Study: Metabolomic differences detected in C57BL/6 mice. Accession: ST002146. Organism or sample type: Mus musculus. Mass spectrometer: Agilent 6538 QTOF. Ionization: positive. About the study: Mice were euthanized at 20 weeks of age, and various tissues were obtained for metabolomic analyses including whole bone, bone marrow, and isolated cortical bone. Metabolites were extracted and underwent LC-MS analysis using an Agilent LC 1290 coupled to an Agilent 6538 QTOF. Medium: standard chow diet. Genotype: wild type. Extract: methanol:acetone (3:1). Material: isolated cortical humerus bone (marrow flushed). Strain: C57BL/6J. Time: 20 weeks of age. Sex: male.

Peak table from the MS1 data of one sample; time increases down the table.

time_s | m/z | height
1004 | 305.154 | 1.9e3
1004 | 288.918 | 1.4e3
1004 | 126.961 | 1.4e3
1006 | 141.957 | 3.6e3
1006 | 226.948 | 2.3e3
1007 | 136.057 | 2.6e3
1007 | 158.972 | 1.7e3
1009 | 301.134 | 1.5e3
1011 | 218.915 | 1.4e3
1011 | 133.004 | 1.3e3
1013 | 204.884 | 1.2e3
1014 | 143.991 | 1.7e3
1015 | 138.097 | 4.0e3
1017 | 105.008 | 1.4e3
1019 | 244.915 | 3.4e3
1021 | 137.106 | 1.6e3
1021 | 231.249 | 1.4e3
1022 | 164.925 | 1.6e3
1023 | 214.915 | 3.1e3
1023 | 214.136 | 1.6e3
1025 | 217.103 | 4.0e3
1025 | 114.951 | 2.4e3
1025 | 347.125 | 1.3e3
1026 | 270.912 | 1.3e3
1028 | 138.101 | 4.9e3
1028 | 102.053 | 2.1e3
1028 | 342.231 | 1.6e3
1028 | 267.261 | 1.3e3
1029 | 137.102 | 1.8e3
1029 | 130.155 | 1.6e3
1030 | 126.961 | 1.4e3
1034 | 141.953 | 3.3e3
1036 | 111.940 | 1.6e3
1036 | 342.231 | 1.4e3
1038 | 294.896 | 1.9e3
1040 | 126.965 | 1.5e3
1041 | 217.097 | 4.0e3
1041 | 138.097 | 3.5e3
1043 | 137.106 | 1.9e3
1044 | 285.276 | 2.1e3
